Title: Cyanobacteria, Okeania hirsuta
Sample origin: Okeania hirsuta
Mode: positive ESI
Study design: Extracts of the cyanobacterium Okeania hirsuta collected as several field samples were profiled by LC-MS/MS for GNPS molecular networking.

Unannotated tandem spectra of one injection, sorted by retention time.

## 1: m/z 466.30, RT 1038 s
428.3349 (29), 429.3589 (15), 430.4079 (4), 447.2768 (45), 448.2904 (100), 449.4390 (4)

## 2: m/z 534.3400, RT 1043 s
221.2318 (3), 388.1958 (5), 392.2116 (5), 404.2549 (5), 438.3631 (12), 446.2716 (21), 447.2320 (6), 448.2472 (4), 449.1204 (3), 460.3467 (6), 462.0579 (4), 474.3669 (11), 475.2653 (5), 492.4440 (6), 498.3234 (5), 502.2560 (100), 503.2266 (25), 504.4520 (3), 506.0624 (8), 516.2871 (8), 517.3331 (6), 520.4756 (3)

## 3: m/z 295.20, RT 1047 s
158.9588 (2), 179.1141 (4), 207.2005 (3), 254.3000 (5), 263.2137 (14), 267.1044 (3), 277.0619 (100), 278.8183 (5), 281.8735 (3), 283.1881 (5), 286.9485 (3), 287.9065 (4)

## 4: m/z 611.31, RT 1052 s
494.4662 (2), 537.3555 (23), 538.3452 (26), 539.3549 (6), 551.3715 (7), 565.3345 (21), 567.2892 (100), 568.4805 (28), 579.2515 (5), 593.2412 (2)

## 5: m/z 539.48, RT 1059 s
185.0109 (29), 259.1429 (48), 353.3060 (10), 377.3875 (60), 378.4386 (28), 447.3936 (22), 451.9253 (14), 452.5526 (10), 463.3337 (12), 465.6708 (25), 466.3800 (37), 467.3072 (12), 479.4286 (15), 493.0739 (21), 502.7021 (15), 503.3956 (10), 506.6570 (9), 511.2313 (8), 520.6978 (12), 521.3497 (100), 522.4220 (98), 525.5657 (8)

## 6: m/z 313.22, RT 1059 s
90.9922 (14), 148.9641 (42), 204.9274 (100), 237.2774 (2)

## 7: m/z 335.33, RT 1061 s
105.8767 (11), 117.9237 (9), 119.0662 (38), 121.0499 (9), 165.1949 (10), 185.1137 (16), 195.1856 (21), 199.0017 (51), 207.2453 (26), 213.0319 (10), 227.9149 (14), 231.8602 (17), 276.9297 (36), 279.0816 (100), 281.3394 (35), 289.2457 (9), 299.3509 (43), 317.1735 (77), 317.9997 (12), 320.3713 (19), 331.3469 (12), 332.0681 (10)

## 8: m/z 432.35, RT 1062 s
176.2128 (16), 198.0573 (18), 238.7662 (12), 278.2012 (20), 285.3357 (11), 288.9474 (18), 296.0588 (8), 304.9588 (21), 311.9296 (13), 316.9029 (9), 338.2106 (37), 342.2967 (31), 345.1886 (17), 364.1581 (14), 389.7986 (17), 396.4185 (72), 397.1677 (30), 400.1730 (100), 414.3719 (77), 415.2076 (36), 418.3715 (36), 423.7002 (24)

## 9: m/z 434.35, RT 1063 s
144.1741 (15), 162.0429 (9), 177.1753 (6), 180.0571 (18), 237.0805 (4), 305.8033 (9), 309.9948 (4), 323.2197 (22), 333.2168 (4), 335.9950 (7), 367.2642 (8), 385.3228 (6), 389.4489 (5), 390.6512 (7), 391.4585 (5), 396.1431 (12), 398.7573 (13), 402.4273 (10), 403.4072 (100), 415.7710 (17), 419.2122 (13), 420.4838 (6)

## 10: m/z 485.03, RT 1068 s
228.1107 (4), 327.0985 (3), 376.6911 (3), 384.1674 (3), 396.8330 (4), 410.1365 (17), 411.1298 (70), 412.1366 (100), 417.1032 (6), 425.4562 (7), 439.4792 (4), 448.0788 (42), 449.3779 (3), 452.3167 (21), 453.2504 (7), 463.0434 (6), 466.2907 (8), 467.2350 (9), 468.7516 (3), 471.4355 (11), 475.2365 (4), 476.3491 (7)

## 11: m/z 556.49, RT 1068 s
247.1532 (6), 274.1955 (6), 278.2330 (32), 279.2654 (5), 304.2215 (9), 305.1790 (5), 306.2538 (3), 332.2318 (27), 363.3001 (2), 429.3312 (35), 430.3352 (8), 457.3253 (100), 458.3418 (21), 483.8023 (2), 484.5318 (4), 501.4177 (2), 520.1555 (8), 521.1464 (3), 538.2892 (3)

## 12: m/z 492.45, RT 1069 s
162.1312 (8), 217.1847 (24), 256.9643 (8), 258.1743 (16), 286.7978 (15), 288.3262 (10), 295.0873 (13), 309.9997 (10), 312.2894 (26), 324.7287 (9), 348.0750 (20), 392.3815 (12), 432.4023 (17), 434.2179 (19), 448.1268 (29), 454.4310 (33), 455.5024 (16), 456.3325 (9), 460.2931 (100), 461.4132 (16), 474.2354 (15), 484.3686 (13)

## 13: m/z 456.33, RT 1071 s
164.0814 (4), 182.0582 (2), 200.0196 (5), 370.3399 (21), 402.2873 (9), 406.2262 (22), 424.1815 (100), 437.5152 (2), 438.1754 (21)

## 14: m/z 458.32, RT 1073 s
164.0566 (4), 201.9278 (4), 370.2515 (19), 372.2568 (3), 402.1389 (8), 408.0768 (29), 426.1630 (100), 440.0845 (28)

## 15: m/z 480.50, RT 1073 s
422.3163 (3), 442.3253 (100), 443.3491 (22), 444.3389 (13)

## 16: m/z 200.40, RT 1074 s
69.0383 (3), 70.8792 (8), 71.9352 (2), 73.9433 (16), 83.0368 (4), 84.9238 (3), 86.0657 (3), 87.9477 (100), 94.9959 (4), 96.8848 (5), 100.0074 (6), 101.9688 (87), 114.0231 (2), 116.0026 (39), 130.1101 (18), 142.0402 (5), 144.0631 (8), 158.1661 (4), 163.0117 (2)

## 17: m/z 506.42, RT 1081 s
160.9876 (9), 164.0224 (24), 165.0113 (4), 166.1231 (4), 192.0589 (52), 193.0885 (7), 210.1024 (4), 238.1926 (11), 370.1595 (6), 398.2909 (14), 426.2743 (30), 427.4377 (8), 434.2912 (6), 442.3702 (21), 443.3516 (4), 446.2171 (100), 447.2848 (27), 448.2731 (70), 449.2308 (15), 470.3065 (36), 471.4330 (8), 478.2404 (9)

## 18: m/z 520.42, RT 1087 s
164.0098 (6), 246.9920 (16), 264.0791 (9), 363.2587 (18), 396.2997 (13), 418.2365 (7), 419.4576 (6), 424.2210 (41), 425.4577 (6), 432.3062 (100), 433.3679 (25), 442.3783 (9), 443.4518 (6), 456.2849 (6), 460.2254 (89), 461.3930 (23), 478.3023 (13), 484.2641 (30), 485.3072 (7), 492.2496 (27), 493.2550 (5), 501.9280 (6)

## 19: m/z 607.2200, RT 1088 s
248.9255 (3), 341.0436 (16), 381.2277 (100), 553.0947 (4), 571.3531 (2), 588.6918 (12), 589.3108 (70), 598.9332 (2)

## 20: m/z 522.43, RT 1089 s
184.0916 (34), 247.1436 (15), 266.1309 (8), 365.1835 (17), 396.2881 (14), 397.1817 (9), 424.3055 (28), 425.3422 (24), 432.7225 (9), 434.3167 (63), 435.3943 (20), 442.3469 (9), 461.3169 (39), 462.3256 (72), 463.2820 (16), 479.3455 (11), 480.4181 (18), 484.3658 (19), 485.3177 (16), 493.2771 (15), 494.2362 (26), 504.3351 (100)

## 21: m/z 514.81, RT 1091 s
277.9721 (5), 307.9281 (3), 339.0042 (8), 358.4016 (5), 380.0451 (4), 387.2466 (3), 420.2060 (7), 422.0880 (3), 422.7192 (4), 436.0841 (3), 440.1700 (7), 445.9173 (14), 454.0841 (16), 455.4650 (4), 469.2147 (9), 470.2429 (7), 471.1347 (4), 482.1299 (100), 483.0796 (7), 496.3544 (21), 497.2170 (6), 498.3555 (5)

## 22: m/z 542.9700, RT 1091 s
229.8801 (16), 367.2243 (12), 407.0554 (17), 413.6911 (18), 414.6510 (12), 431.3817 (15), 437.0563 (27), 437.9941 (24), 450.1277 (11), 466.3216 (22), 468.4167 (12), 469.1459 (24), 469.8662 (24), 482.0999 (27), 484.9263 (16), 497.3458 (11), 498.1215 (100), 498.9457 (47), 503.5273 (32), 506.2578 (24), 510.3135 (15), 524.5636 (16)

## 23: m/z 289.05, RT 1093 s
88.0572 (16), 106.1377 (14), 115.8833 (13), 118.9931 (8), 120.8794 (31), 129.1004 (19), 131.0144 (11), 139.0488 (11), 144.0235 (16), 150.9258 (9), 159.0825 (9), 161.1232 (21), 165.1505 (23), 175.2217 (23), 176.9867 (55), 187.0959 (17), 194.9361 (8), 220.9678 (36), 225.0324 (21), 234.9805 (9), 254.9747 (14), 271.2658 (100)

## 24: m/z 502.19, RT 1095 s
243.8679 (2), 358.0963 (2), 359.1205 (3), 371.3214 (4), 380.3481 (3), 381.2038 (11), 382.2443 (3), 409.3161 (6), 413.1994 (2), 468.5640 (20), 469.1894 (100), 470.1113 (36)

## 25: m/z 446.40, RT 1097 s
133.0090 (3), 173.0832 (3), 214.1946 (7), 236.2996 (4), 266.0964 (2), 279.0644 (8), 303.1741 (12), 408.4474 (2), 410.3051 (100), 411.2149 (16), 414.3669 (20), 415.4366 (4), 428.2031 (60), 429.3151 (5), 437.1258 (5)

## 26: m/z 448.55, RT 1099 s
169.9912 (5), 212.2001 (2), 214.1138 (4), 260.0172 (3), 266.1291 (4), 279.2767 (14), 280.2198 (4), 305.0870 (8), 388.3062 (4), 393.3020 (3), 398.0762 (6), 410.3112 (100), 411.4380 (40), 412.3910 (10), 416.3739 (15), 417.2971 (4), 430.3781 (70), 431.2791 (17)

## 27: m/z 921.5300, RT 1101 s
311.6613 (4), 464.6506 (8), 483.3139 (11), 498.2792 (100), 514.3564 (23), 537.2980 (4), 555.6091 (29), 592.6813 (20), 642.2110 (6), 703.4158 (31), 757.5588 (8), 846.4995 (4), 885.0242 (22), 890.8730 (8)

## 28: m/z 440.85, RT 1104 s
147.0159 (5), 154.1485 (5), 164.1568 (29), 183.1262 (34), 187.1926 (5), 200.0566 (33), 231.8575 (5), 259.8969 (25), 277.7188 (7), 294.8496 (5), 332.2600 (9), 344.1824 (10), 352.0674 (21), 362.4215 (8), 380.1110 (17), 396.2291 (6), 404.2064 (8), 408.2259 (100), 408.9124 (5), 412.4562 (9), 414.4668 (8), 422.9115 (11)

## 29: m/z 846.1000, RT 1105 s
302.3424 (14), 443.3528 (12), 446.3245 (20), 505.2313 (9), 523.0397 (12), 533.5616 (30), 537.6322 (23), 544.0277 (14), 555.2526 (9), 564.2921 (16), 567.4685 (10), 570.1488 (9), 595.9482 (26), 663.2499 (40), 710.1183 (58), 724.7275 (11), 729.7650 (21), 767.1411 (19), 787.5833 (23), 813.7595 (43), 827.3107 (100), 828.5396 (29)

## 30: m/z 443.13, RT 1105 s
168.0136 (9), 224.0962 (4), 240.0104 (17), 393.3682 (3), 402.2535 (2), 411.3171 (16), 412.1748 (4), 427.3305 (100), 428.1263 (14), 429.7083 (2)

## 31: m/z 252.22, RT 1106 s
126.0036 (5), 133.1443 (16), 134.9010 (4), 141.1527 (4), 168.9803 (100), 173.1330 (3), 184.1502 (7), 188.1295 (3), 196.9579 (11), 217.1685 (9), 224.2516 (17), 235.0582 (16), 240.2876 (10), 244.2256 (8)

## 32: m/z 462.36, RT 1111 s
165.9612 (5), 188.2055 (2), 243.2648 (3), 260.0327 (5), 316.3156 (8), 337.2948 (13), 363.1826 (31), 364.2161 (8), 377.3716 (3), 378.2894 (9), 379.2199 (2), 380.2437 (7), 398.2747 (26), 399.3368 (7), 406.2600 (5), 408.2947 (3), 426.3422 (100), 427.5080 (12), 430.3330 (6), 431.4394 (3), 434.2180 (36), 435.3096 (9)

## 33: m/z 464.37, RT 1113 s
189.1104 (4), 260.2422 (4), 279.2280 (3), 284.2990 (3), 316.2583 (9), 337.3559 (6), 338.2393 (4), 365.1655 (31), 380.3104 (7), 381.1908 (4), 382.2478 (11), 398.3265 (14), 399.4564 (6), 404.2745 (3), 408.2783 (11), 426.2896 (100), 427.2742 (23), 428.3756 (13), 432.4367 (5), 436.2735 (43), 437.3922 (10), 446.0396 (7)

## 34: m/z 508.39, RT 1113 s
232.1277 (2), 420.2321 (4), 448.2521 (36), 449.2636 (8), 462.2074 (13), 463.3090 (3), 472.3337 (100), 473.3499 (29)

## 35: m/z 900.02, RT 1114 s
322.0963 (12), 458.4198 (10), 578.3665 (15), 580.5936 (12), 588.5029 (25), 597.2881 (17), 619.9811 (13), 627.1914 (47), 635.4538 (12), 651.5056 (24), 687.5287 (22), 766.2373 (14), 772.5367 (16), 780.4447 (40), 783.7052 (17), 830.6228 (27), 840.8303 (26), 841.6757 (100), 853.9330 (16), 863.1438 (22), 864.3221 (15), 868.1888 (35)

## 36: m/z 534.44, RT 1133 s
204.9477 (7), 261.2098 (21), 278.1418 (16), 279.1076 (11), 363.2472 (19), 396.4092 (11), 418.2299 (8), 424.2244 (54), 425.2677 (10), 432.2918 (76), 433.3487 (29), 442.3228 (12), 460.2621 (100), 461.2112 (31), 470.1716 (21), 478.3311 (54), 479.4184 (11), 498.3534 (61), 499.4340 (11), 506.2944 (62), 507.4545 (14), 516.0488 (22)

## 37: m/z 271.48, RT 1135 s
83.9935 (19), 95.0377 (9), 131.0983 (33), 147.1357 (36), 155.0811 (25), 175.0367 (45), 189.1667 (13), 201.1576 (22), 203.1783 (11), 214.8677 (20), 224.9791 (29), 233.2616 (16), 235.1897 (7), 239.2338 (30), 240.2066 (49), 243.0268 (100), 243.9454 (18), 247.7862 (25), 253.0895 (76), 254.1346 (49), 256.1011 (20), 256.9602 (11)

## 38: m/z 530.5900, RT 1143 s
334.2250 (7), 410.2901 (23), 411.2920 (4), 442.3125 (100), 443.2928 (22)

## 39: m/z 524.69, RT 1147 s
193.9470 (9), 236.1972 (23), 279.1400 (12), 299.2284 (11), 346.0213 (9), 365.1462 (8), 376.1822 (6), 382.3654 (20), 437.2369 (10), 449.5475 (20), 451.2441 (26), 464.1678 (14), 465.9637 (16), 478.0785 (8), 479.3841 (17), 488.7120 (7), 491.1720 (26), 492.1281 (12), 495.8004 (18), 506.3248 (100), 507.3036 (29), 510.4945 (16)

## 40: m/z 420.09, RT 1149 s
151.0764 (10), 152.9268 (100), 168.9857 (66), 179.9702 (13), 186.0663 (35), 247.2653 (11), 250.1112 (15), 303.7463 (12), 307.7357 (17), 321.0453 (11), 356.0587 (22), 360.9747 (20), 362.3513 (16), 366.3056 (9), 373.6886 (9), 384.3336 (21), 388.2660 (93), 393.3598 (9), 401.4221 (26), 402.2545 (11), 404.9536 (87), 412.1942 (12)

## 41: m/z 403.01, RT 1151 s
159.0542 (7), 165.2137 (6), 168.9173 (4), 208.9664 (9), 235.2201 (5), 236.0134 (14), 245.7781 (8), 269.1822 (3), 284.3000 (9), 303.2074 (4), 312.7271 (6), 328.7728 (100), 342.3493 (13), 345.2275 (9), 347.1642 (4), 348.3174 (8), 357.4384 (4), 359.2029 (6), 374.2198 (5), 386.2805 (10), 388.2117 (13), 394.2894 (8)

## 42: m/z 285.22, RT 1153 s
87.9578 (3), 158.8413 (4), 168.9512 (2), 173.2263 (6), 201.1343 (7), 211.2132 (4), 216.9382 (3), 227.2328 (3), 240.1099 (36), 257.1061 (100), 267.2017 (12), 270.3093 (12), 271.1220 (8)

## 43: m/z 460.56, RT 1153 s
131.8999 (4), 135.0783 (2), 143.9795 (2), 214.1280 (8), 222.0834 (3), 236.0395 (4), 293.3193 (3), 297.1392 (3), 366.2852 (3), 417.2680 (4), 419.4050 (3), 424.3282 (51), 425.4334 (21), 428.3016 (20), 429.1676 (3), 432.2205 (2), 433.3019 (6), 442.3708 (100), 443.2326 (6), 445.3839 (3), 446.2048 (5)

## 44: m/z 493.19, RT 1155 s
149.0751 (7), 192.2159 (11), 237.0678 (23), 256.9656 (7), 357.0862 (7), 415.1900 (9), 425.2310 (56), 426.1921 (11), 432.4109 (8), 434.3813 (17), 435.5039 (7), 441.4420 (9), 449.5354 (21), 451.0095 (16), 452.1774 (7), 456.9971 (32), 461.2529 (16), 465.2870 (13), 474.3430 (100), 475.4027 (49), 476.7157 (14), 480.3989 (7)

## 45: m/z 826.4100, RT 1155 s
278.2724 (51), 462.5052 (29), 497.6633 (27), 542.3976 (44), 597.4082 (37), 638.3263 (35), 648.1501 (81), 686.7053 (43), 689.8823 (42), 690.9896 (27), 718.8203 (30), 734.5721 (30), 745.0150 (100), 766.3665 (80), 767.3895 (59), 768.5007 (46), 782.9570 (59), 788.2789 (28), 790.0413 (37), 799.7452 (31), 807.2557 (94), 808.3572 (96)

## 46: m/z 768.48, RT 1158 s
446.0175 (24), 467.4312 (36), 472.4221 (24), 482.4736 (54), 484.8351 (52), 485.5268 (33), 501.4408 (92), 502.6866 (49), 503.4802 (41), 591.1133 (29), 592.5068 (32), 607.5112 (28), 631.8441 (32), 663.2256 (32), 702.5880 (25), 704.4255 (53), 709.4096 (89), 725.2375 (34), 735.6245 (100), 737.2845 (26), 750.3014 (63), 751.8000 (83)

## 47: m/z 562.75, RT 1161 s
178.2310 (6), 195.1229 (5), 209.0568 (4), 213.1120 (7), 245.0576 (5), 274.0121 (5), 307.2473 (6), 349.7952 (5), 420.0914 (5), 430.1263 (4), 447.2603 (5), 474.2087 (4), 503.0333 (17), 505.0872 (5), 517.1423 (5), 518.4076 (39), 524.2828 (9), 530.3015 (8), 535.0651 (10), 544.4140 (100), 545.3079 (19), 560.4931 (6)

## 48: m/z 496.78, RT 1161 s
144.0915 (5), 184.1940 (3), 236.1388 (100), 237.1749 (9), 243.2765 (2), 246.0689 (2), 335.3234 (4), 398.2156 (3), 464.2284 (3), 478.3394 (51), 479.3687 (14)

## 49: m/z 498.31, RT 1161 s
236.1401 (13), 237.1904 (9), 356.0642 (2), 378.1787 (4), 466.1050 (100), 479.4231 (9), 480.3730 (12)

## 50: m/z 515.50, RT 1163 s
185.1076 (81), 200.9452 (5), 203.1510 (5), 259.2133 (64), 260.1770 (9), 270.1723 (5), 274.9994 (5), 311.7302 (8), 318.3829 (5), 321.2311 (11), 322.3303 (6), 353.2149 (100), 354.1700 (11), 441.5001 (5), 454.2415 (31), 455.3560 (14), 482.0020 (7), 482.9784 (18), 487.3434 (6), 496.2600 (9), 497.5296 (42), 498.5202 (38)

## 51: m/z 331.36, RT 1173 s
149.0539 (47), 166.9685 (25), 248.8297 (100)

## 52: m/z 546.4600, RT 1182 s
162.1873 (3), 200.2271 (3), 218.1655 (4), 236.1270 (100), 237.2580 (11), 290.3341 (3), 385.3389 (2), 410.4325 (3), 528.3843 (68), 529.4225 (17)

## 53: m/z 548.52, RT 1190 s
247.1304 (9), 264.1442 (6), 288.3260 (6), 391.2965 (24), 392.2492 (9), 424.4567 (15), 446.4778 (8), 452.3123 (42), 453.4132 (17), 460.3104 (100), 461.2630 (31), 470.3469 (11), 484.4290 (6), 488.2821 (93), 489.4232 (33), 506.3690 (13), 507.4201 (7), 512.3658 (18), 513.2604 (6), 520.3068 (19), 521.5098 (9), 530.3732 (15)

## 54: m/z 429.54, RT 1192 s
159.0634 (12), 165.0670 (7), 175.0332 (7), 181.9513 (5), 203.1653 (7), 216.8934 (5), 218.0200 (5), 257.2442 (4), 261.1093 (10), 300.9303 (11), 316.9835 (7), 325.3261 (5), 351.1241 (8), 379.9839 (8), 385.1736 (6), 393.3133 (49), 397.7371 (6), 400.9005 (8), 402.4606 (7), 411.2931 (100), 412.2463 (16), 415.3086 (6)

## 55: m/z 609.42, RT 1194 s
515.3819 (4), 531.3042 (23), 532.4421 (8), 549.3420 (3), 559.2504 (12), 560.3588 (3), 563.3730 (4), 577.2634 (9), 578.3387 (3), 591.2112 (100), 592.3691 (29)

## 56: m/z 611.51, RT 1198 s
517.4318 (3), 532.5767 (4), 533.3624 (15), 534.3859 (3), 561.3667 (7), 565.3602 (3), 579.4277 (7), 593.2665 (100), 594.2678 (10)

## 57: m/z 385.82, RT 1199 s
187.7903 (5), 191.0884 (4), 205.1026 (7), 212.9145 (19), 230.9184 (5), 299.2375 (4), 318.7962 (7), 335.1638 (6), 340.3532 (6), 345.3922 (6), 346.3965 (5), 353.2852 (4), 356.1851 (8), 356.9655 (12), 360.3810 (16), 364.3486 (7), 367.4376 (15), 369.2094 (21), 370.4094 (53), 371.3115 (100), 372.1613 (40), 383.3886 (7)

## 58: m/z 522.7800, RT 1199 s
162.0279 (4), 236.1024 (100), 237.1474 (8), 290.3400 (4), 372.2630 (4), 419.3055 (9), 434.5305 (2), 435.3081 (23), 436.2701 (5), 461.7890 (2), 478.3383 (6), 504.3422 (46), 505.5481 (15)

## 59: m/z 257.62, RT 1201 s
87.9931 (33), 88.9944 (39), 103.1200 (9), 118.9360 (10), 130.9778 (11), 140.8858 (7), 147.1315 (16), 154.9333 (16), 157.1361 (20), 173.1308 (33), 175.0406 (9), 182.1726 (13), 183.0796 (27), 187.2019 (24), 197.1258 (16), 213.0764 (12), 228.8309 (5), 230.2337 (18), 239.0504 (100), 240.0216 (20), 242.1314 (6), 243.0125 (9)

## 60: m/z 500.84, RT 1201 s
236.2301 (14), 468.1814 (3), 482.3708 (100), 483.4002 (16)

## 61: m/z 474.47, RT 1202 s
207.9542 (5), 236.1820 (12), 237.2077 (7), 404.9046 (5), 418.7514 (6), 419.3912 (7), 431.2510 (10), 433.4171 (21), 438.3624 (100), 439.4113 (17), 442.4175 (32), 443.4651 (4), 445.3818 (6), 446.2264 (11), 447.3146 (52), 455.5320 (8), 456.3698 (80), 457.2810 (11), 459.1947 (19), 460.3397 (38), 461.4505 (6), 463.7704 (4)

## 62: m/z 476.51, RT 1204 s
199.7636 (3), 266.0625 (10), 306.3775 (5), 307.3505 (6), 418.0219 (4), 419.4924 (4), 420.2179 (18), 421.7964 (7), 433.4105 (10), 434.4872 (5), 438.2701 (100), 439.4839 (22), 440.4918 (14), 444.3865 (22), 445.2664 (4), 447.3025 (16), 448.2182 (27), 449.3370 (16), 458.2813 (57), 459.3324 (30), 461.2005 (54), 462.2432 (22)

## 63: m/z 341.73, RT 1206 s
108.9914 (6), 117.0817 (5), 132.9548 (22), 155.0318 (8), 166.0139 (5), 186.0729 (39), 187.1542 (11), 207.8869 (9), 214.1064 (12), 216.2521 (7), 229.8098 (11), 256.9418 (34), 267.0150 (35), 281.2618 (8), 281.9450 (6), 284.1875 (12), 285.0506 (9), 297.3042 (8), 323.7140 (28), 324.3502 (100), 326.7052 (30), 332.8217 (7)
